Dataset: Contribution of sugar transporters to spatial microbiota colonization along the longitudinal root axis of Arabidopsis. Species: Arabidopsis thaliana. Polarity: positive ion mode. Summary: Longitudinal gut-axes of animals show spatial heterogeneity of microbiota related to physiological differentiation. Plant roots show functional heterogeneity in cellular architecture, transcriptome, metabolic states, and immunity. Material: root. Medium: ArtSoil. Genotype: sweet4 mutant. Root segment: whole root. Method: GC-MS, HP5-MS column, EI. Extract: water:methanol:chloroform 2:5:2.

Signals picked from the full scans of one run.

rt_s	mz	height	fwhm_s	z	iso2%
478	369.1	7.5e3	1	1	26
479	71.1	1.9e4	2	-	-
479	85.1	1.5e4	2	-	-
479	70.1	1.1e4	2	-	-
479	141.1	6.3e3	2	-	-
479	99.1	5.7e3	1	-	-
479	140.1	3.4e3	2	-	-
479	112.1	3.3e3	2	-	-
479	113.0	2.9e3	3	-	-
479	84.0	2.8e3	2	-	-
479	114.0	2.8e3	2	-	-
480	156.0	9.8e3	2	1	15
480	100.0	2.0e4	2	-	-
480	133.0	8.5e3	2	-	-
480	246.1	7.9e3	2	1	9
480	128.0	7.4e3	2	-	-
480	129.1	4.6e3	2	-	-
480	86.0	4.4e3	2	-	-
480	142.1	4.0e3	2	-	-
480	102.0	2.3e3	2	-	-
480	103.0	6.6e3	2	-	-
480	101.1	4.7e3	2	-	-
482	169.0	1.3e4	2	1	-
482	193.1	1.1e4	2	1	-
482	87.0	2.7e3	3	-	-
483	105.0	8.3e3	2	-	-
483	133.0	1.7e4	2	-	-
485	169.0	1.1e4	2	1	-
486	227.1	4.4e3	2	1	11
486	217.0	3.6e3	2	1	-
486	211.0	4.9e3	1	-	-
486	255.0	2.1e3	1	-	-
487	159.1	5.3e3	1	-	-
488	111.0	2.1e3	2	-	-
489	180.0	3.9e3	1	-	-
489	379.1	2.6e3	1	1	-
490	265.0	9.1e3	2	1	29
490	248.9	5.9e3	2	-	-
490	250.9	2.5e3	2	1	-
490	207.0	1.2e4	2	1	14
492	174.1	1.1e4	1	-	-
492	132.0	6.4e3	2	-	-
492	66.9	2.7e3	8	-	-
492	157.0	2.6e3	2	-	-
492	99.0	1.8e4	2	-	-
492	146.1	1.5e4	2	-	-
492	74.1	1.0e4	2	-	-
492	191.1	8.2e3	2	1	-
492	100.0	7.7e3	2	-	-
492	87.0	7.6e3	2	-	-
492	186.0	5.6e3	2	1	-
492	204.0	4.6e3	2	-	-
492	114.0	2.9e3	2	-	-
492	150.0	2.2e3	5	-	-
493	209.0	2.4e3	2	1	-
493	96.0	2.3e3	2	-	-
493	156.0	2.4e3	2	-	-
494	221.0	2.4e3	2	1	16
495	144.0	2.8e3	2	-	-
495	100.0	6.2e3	3	-	-
496	248.1	6.2e3	2	1	13
497	106.0	1.9e4	1	-	-
497	95.0	2.5e3	2	-	-
497	102.0	2.1e3	3	-	-
497	103.0	1.3e4	2	-	-
497	101.0	7.7e3	2	-	-
497	88.0	3.4e3	2	-	-
497	145.0	3.3e3	3	-	-
497	61.0	2.7e3	2	-	-
497	205.0	2.3e3	2	1	-
497	152.0	2.1e3	1	-	-
497	89.0	4.3e3	3	-	-
499	98.0	3.7e3	4	-	-
499	231.0	2.1e3	1	-	-
500	194.0	6.3e3	2	-	-
500	228.0	4.4e3	1	1	-
500	242.0	2.5e3	1	-	-
500	110.0	1.7e4	2	-	-
500	241.0	4.5e3	1	-	-
500	227.0	2.6e3	1	-	-
500	210.9	2.5e3	2	-	-
500	225.0	2.2e3	1	1	-
500	336.0	9.2e3	1	1	13
501	84.1	5.4e3	6	-	-
501	113.1	5.9e3	2	-	-
502	112.1	3.1e3	2	-	-
502	144.0	2.5e3	1	-	-
503	217.0	4.4e3	2	1	11
504	140.1	3.6e3	2	-	-
505	209.0	2.2e3	2	1	-
505	119.1	1.5e4	2	1	-
505	64.1	9.4e3	2	-	-
506	80.0	2.0e4	2	-	-
506	66.0	1.9e4	2	-	-
506	115.1	1.8e4	2	-	-
506	105.1	1.4e4	2	-	-
506	159.1	1.1e4	3	-	-
506	128.0	1.0e4	2	-	-
506	129.0	8.4e3	4	-	-
506	145.1	7.6e3	2	-	-
